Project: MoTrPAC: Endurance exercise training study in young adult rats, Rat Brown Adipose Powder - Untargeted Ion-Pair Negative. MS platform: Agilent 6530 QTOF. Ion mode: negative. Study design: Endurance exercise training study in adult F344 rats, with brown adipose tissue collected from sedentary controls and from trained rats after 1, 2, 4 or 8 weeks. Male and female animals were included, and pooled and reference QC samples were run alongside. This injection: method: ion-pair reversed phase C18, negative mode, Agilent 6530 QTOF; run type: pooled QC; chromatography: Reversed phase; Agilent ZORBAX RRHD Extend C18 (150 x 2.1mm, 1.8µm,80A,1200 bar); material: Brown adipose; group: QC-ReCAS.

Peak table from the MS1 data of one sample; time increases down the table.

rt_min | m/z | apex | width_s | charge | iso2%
11.08 | 412.964 | 4.5e3 | 6 | - | -
11.09 | 462.191 | 2.9e3 | 13 | 1 | -
11.09 | 598.178 | 2.7e3 | 5 | 1 | -
11.14 | 535.233 | 2.3e3 | 6 | - | -
11.19 | 459.193 | 3.9e3 | 7 | - | -
11.19 | 130.992 | 2.9e3 | 11 | - | -
11.19 | 451.212 | 2.7e3 | 5 | - | -
11.19 | 178.977 | 2.2e3 | 6 | - | -
11.21 | 241.010 | 4.0e3 | 7 | - | -
11.21 | 162.983 | 2.0e3 | 8 | - | -
11.23 | 112.986 | 3.1e3 | 6 | - | -
11.23 | 99.926 | 2.4e3 | 15 | - | -
11.23 | 128.950 | 2.3e3 | 16 | - | -
11.26 | 63.993 | 5.6e3 | 9 | - | -
11.26 | 126.988 | 3.5e3 | 8 | - | -
11.26 | 62.987 | 3.2e3 | 12 | - | -
11.28 | 395.149 | 6.6e3 | 23 | 1 | -
11.28 | 62.989 | 4.1e3 | 10 | - | -
11.28 | 1166.696 | 3.4e3 | 15 | - | -
11.28 | 133.924 | 2.7e3 | 13 | - | -
11.28 | 125.983 | 2.6e3 | 9 | - | -
11.29 | 161.914 | 5.3e3 | 23 | - | -
11.29 | 116.928 | 5.2e3 | 14 | - | -
11.29 | 226.995 | 4.1e3 | 11 | - | -
11.31 | 1081.719 | 3.8e3 | 18 | 1 | 12
11.33 | 996.741 | 4.5e3 | 26 | - | -
11.33 | 1071.176 | 3.0e3 | 8 | 1 | 36
11.33 | 1093.156 | 2.5e3 | 7 | 1 | -
11.33 | 207.012 | 2.2e3 | 5 | - | -
11.33 | 990.724 | 2.0e3 | 11 | - | -
11.34 | 911.764 | 4.8e3 | 34 | - | -
11.34 | 868.064 | 2.7e3 | 18 | 1 | -
11.34 | 618.205 | 2.4e3 | 7 | 1 | -
11.34 | 953.041 | 2.4e3 | 18 | 1 | -
11.34 | 310.904 | 2.0e3 | 10 | - | -
11.36 | 826.787 | 6.6e3 | 23 | - | -
11.36 | 602.209 | 4.1e3 | 11 | 1 | 26
11.36 | 650.815 | 2.8e3 | 8 | - | -
11.36 | 586.216 | 2.5e3 | 5 | - | -
11.36 | 1038.018 | 2.0e3 | 20 | 1 | -
11.36 | 565.130 | 1.9e3 | 6 | - | -
11.38 | 788.090 | 2.6e3 | 7 | 1 | -
11.38 | 395.881 | 2.4e3 | 8 | - | -
11.39 | 399.323 | 6.9e3 | 7 | 1 | -
11.39 | 766.107 | 6.8e3 | 5 | 1 | 13
11.39 | 873.066 | 1.8e3 | 4 | - | -
11.41 | 321.044 | 5.9e3 | 5 | 1 | -
11.41 | 339.302 | 3.0e3 | 7 | 1 | -
11.41 | 297.098 | 2.0e3 | 4 | - | -
11.43 | 402.297 | 5.3e3 | 7 | 1 | -
11.43 | 585.249 | 3.4e3 | 5 | 1 | -
11.46 | 415.212 | 2.4e3 | 6 | - | -
11.49 | 549.169 | 2.6e3 | 6 | - | -
11.51 | 808.119 | 3.6e3 | 6 | 1 | -
11.53 | 1137.012 | 2.0e3 | 9 | - | -
11.53 | 432.181 | 1.9e3 | 6 | - | -
11.54 | 231.943 | 6.3e3 | 25 | - | -
11.54 | 882.079 | 3.4e3 | 7 | 1 | -
11.54 | 1052.035 | 2.7e3 | 6 | 1 | -
11.54 | 369.239 | 2.6e3 | 8 | - | -
11.54 | 627.148 | 2.5e3 | 6 | - | -
11.56 | 919.023 | 3.6e3 | 7 | 1 | 15
11.56 | 967.055 | 3.3e3 | 7 | 1 | -
11.56 | 712.124 | 3.1e3 | 6 | 1 | -
11.56 | 797.102 | 2.6e3 | 7 | 1 | -
11.58 | 360.240 | 2.7e3 | 6 | 1 | -
11.66 | 357.312 | 3.3e3 | 6 | 1 | -
11.68 | 343.261 | 2.1e3 | 7 | - | -
11.69 | 477.183 | 6.0e3 | 6 | 1 | -
11.69 | 168.989 | 5.8e3 | 5 | - | -
11.73 | 485.334 | 3.0e3 | 8 | - | -
11.79 | 465.227 | 2.3e3 | 5 | 1 | -
11.83 | 259.001 | 2.5e3 | 7 | - | -
11.88 | 1166.697 | 2.6e3 | 21 | - | -
11.89 | 357.311 | 2.9e3 | 8 | - | -
11.93 | 244.986 | 3.5e3 | 10 | - | -
11.93 | 180.990 | 2.0e3 | 10 | - | -
11.94 | 1075.700 | 2.9e3 | 5 | - | -
11.94 | 305.022 | 1.8e3 | 8 | - | -
11.96 | 343.260 | 4.4e3 | 8 | 1 | -
11.96 | 1160.679 | 2.2e3 | 6 | - | -
11.98 | 422.997 | 1.8e3 | 9 | - | -
11.99 | 383.984 | 5.5e3 | 10 | - | -
11.99 | 463.014 | 4.7e3 | 8 | 1 | -
11.99 | 468.962 | 1.9e3 | 12 | - | -
12.01 | 381.010 | 6.3e3 | 11 | 1 | 15
12.01 | 222.952 | 6.2e3 | 10 | - | -
12.01 | 465.986 | 3.6e3 | 10 | - | -
12.01 | 538.999 | 3.2e3 | 7 | - | -
12.01 | 380.941 | 2.7e3 | 7 | - | -
12.01 | 509.190 | 2.6e3 | 11 | - | -
12.01 | 541.974 | 2.2e3 | 7 | - | -
12.01 | 386.957 | 2.1e3 | 8 | - | -
12.01 | 559.113 | 1.9e3 | 16 | - | -
12.03 | 310.904 | 7.1e3 | 16 | - | -
12.03 | 374.992 | 7.0e3 | 6 | - | -
12.03 | 377.966 | 4.6e3 | 8 | - | -
12.03 | 559.820 | 4.2e3 | 11 | - | -
12.03 | 456.996 | 4.0e3 | 9 | 1 | -
12.03 | 814.753 | 3.4e3 | 15 | - | -
12.03 | 459.970 | 3.4e3 | 7 | - | -
12.03 | 729.774 | 3.1e3 | 15 | - | -
12.03 | 243.899 | 2.6e3 | 27 | - | -
12.03 | 389.865 | 2.2e3 | 10 | - | -
12.04 | 395.882 | 7.0e3 | 24 | - | -
12.04 | 474.841 | 4.0e3 | 8 | - | -
12.04 | 644.797 | 4.0e3 | 11 | - | -
12.04 | 301.981 | 3.7e3 | 13 | - | -
12.04 | 644.091 | 2.4e3 | 22 | 1 | -
12.04 | 498.985 | 2.0e3 | 12 | - | -
12.04 | 545.016 | 1.8e3 | 11 | - | -
12.06 | 143.991 | 3.2e3 | 20 | - | -
12.06 | 984.708 | 2.6e3 | 19 | - | -
12.08 | 808.029 | 2.3e3 | 13 | 1 | -
12.11 | 899.731 | 2.0e3 | 21 | - | -
12.11 | 1154.663 | 1.7e3 | 16 | - | -
12.13 | 432.272 | 6.5e3 | 8 | 1 | -
12.13 | 1069.685 | 2.0e3 | 22 | - | -
12.13 | 899.023 | 1.7e3 | 31 | - | -
12.14 | 565.837 | 5.4e3 | 30 | - | -
12.14 | 650.815 | 4.3e3 | 32 | - | -
12.14 | 480.860 | 4.0e3 | 28 | - | -
12.19 | 820.770 | 4.1e3 | 39 | - | -
12.24 | 389.241 | 4.4e3 | 10 | 1 | -
12.26 | 735.792 | 5.5e3 | 27 | - | -
12.26 | 119.036 | 2.3e3 | 9 | - | -
12.26 | 424.051 | 2.1e3 | 5 | - | -
12.29 | 427.355 | 2.3e3 | 6 | 1 | -
12.31 | 430.329 | 4.3e3 | 7 | 1 | -
12.31 | 386.230 | 2.6e3 | 8 | - | -
12.33 | 905.747 | 3.5e3 | 25 | - | -
12.36 | 210.150 | 4.4e3 | 7 | 1 | -
12.36 | 990.724 | 3.0e3 | 57 | - | -
12.36 | 1160.679 | 2.1e3 | 80 | - | -
12.36 | 423.008 | 1.8e3 | 9 | - | -
12.36 | 276.993 | 1.8e3 | 17 | - | -
12.36 | 449.023 | 1.7e3 | 8 | 1 | -
12.38 | 311.125 | 1.8e3 | 9 | - | -
12.39 | 408.056 | 3.5e3 | 6 | 1 | 48
12.41 | 311.122 | 1.9e3 | 7 | - | -
12.46 | 839.149 | 2.1e3 | 8 | - | -
12.47 | 924.125 | 4.8e3 | 7 | 1 | -
12.47 | 1094.081 | 2.9e3 | 8 | - | -
12.47 | 1009.104 | 2.8e3 | 7 | 1 | -
12.47 | 1179.059 | 2.2e3 | 8 | - | -
12.49 | 417.014 | 1.9e3 | 15 | - | -
12.51 | 481.019 | 2.3e3 | 15 | - | -
12.51 | 405.229 | 1.8e3 | 5 | - | -
12.51 | 531.013 | 1.8e3 | 16 | - | -
12.52 | 563.015 | 2.8e3 | 14 | - | -
12.54 | 449.015 | 1.9e3 | 12 | - | -
12.56 | 613.029 | 1.9e3 | 13 | - | -
12.57 | 294.984 | 2.5e3 | 5 | - | -
12.57 | 603.029 | 1.7e3 | 8 | - | -
12.59 | 299.008 | 2.2e3 | 8 | - | -
12.59 | 553.040 | 1.9e3 | 12 | - | -
12.61 | 485.024 | 2.0e3 | 9 | - | -
12.61 | 447.023 | 1.8e3 | 10 | - | -
12.61 | 445.029 | 1.7e3 | 8 | - | -
12.62 | 505.028 | 2.3e3 | 7 | - | -
12.64 | 597.029 | 2.4e3 | 9 | - | -
12.64 | 495.030 | 2.3e3 | 13 | - | -
12.66 | 512.269 | 5.4e3 | 5 | 1 | -
12.66 | 484.376 | 2.6e3 | 6 | - | -
12.66 | 469.025 | 2.5e3 | 16 | - | -
12.66 | 595.032 | 2.5e3 | 18 | - | -
12.67 | 1075.702 | 2.6e3 | 63 | - | -
12.67 | 653.031 | 2.1e3 | 12 | - | -
12.67 | 555.030 | 2.1e3 | 10 | - | -
12.67 | 419.020 | 2.0e3 | 21 | - | -
12.67 | 473.020 | 1.9e3 | 20 | - | -
12.67 | 597.247 | 1.8e3 | 5 | - | -
12.69 | 481.019 | 2.8e3 | 20 | - | -
12.69 | 583.027 | 2.2e3 | 12 | - | -
12.69 | 443.019 | 1.8e3 | 15 | - | -
12.69 | 383.012 | 1.7e3 | 32 | - | -
12.71 | 465.023 | 2.6e3 | 28 | - | -
12.71 | 549.015 | 2.6e3 | 9 | 1 | -
12.71 | 507.026 | 2.3e3 | 15 | - | -
12.71 | 621.027 | 2.1e3 | 16 | - | -
12.71 | 391.005 | 2.0e3 | 25 | - | -
12.71 | 535.032 | 2.0e3 | 15 | - | -
12.71 | 651.037 | 1.8e3 | 10 | - | -
12.72 | 525.283 | 2.6e3 | 6 | 1 | -
12.72 | 343.260 | 1.9e3 | 15 | - | -
12.74 | 545.027 | 3.1e3 | 31 | 1 | -
12.74 | 423.010 | 2.9e3 | 46 | - | -
12.74 | 625.031 | 2.3e3 | 17 | - | -
12.74 | 441.010 | 2.2e3 | 20 | - | -
12.74 | 471.022 | 1.9e3 | 14 | - | -
12.76 | 671.038 | 1.7e3 | 13 | - | -
12.77 | 525.027 | 2.9e3 | 25 | - | -
12.77 | 405.015 | 2.2e3 | 44 | - | -
12.77 | 387.021 | 2.1e3 | 41 | - | -
12.77 | 616.290 | 2.1e3 | 9 | - | -
12.77 | 433.012 | 2.1e3 | 8 | - | -
12.77 | 503.024 | 1.8e3 | 8 | - | -
12.79 | 677.040 | 2.7e3 | 11 | - | -
12.79 | 569.033 | 2.4e3 | 22 | - | -
12.79 | 392.186 | 1.9e3 | 5 | - | -
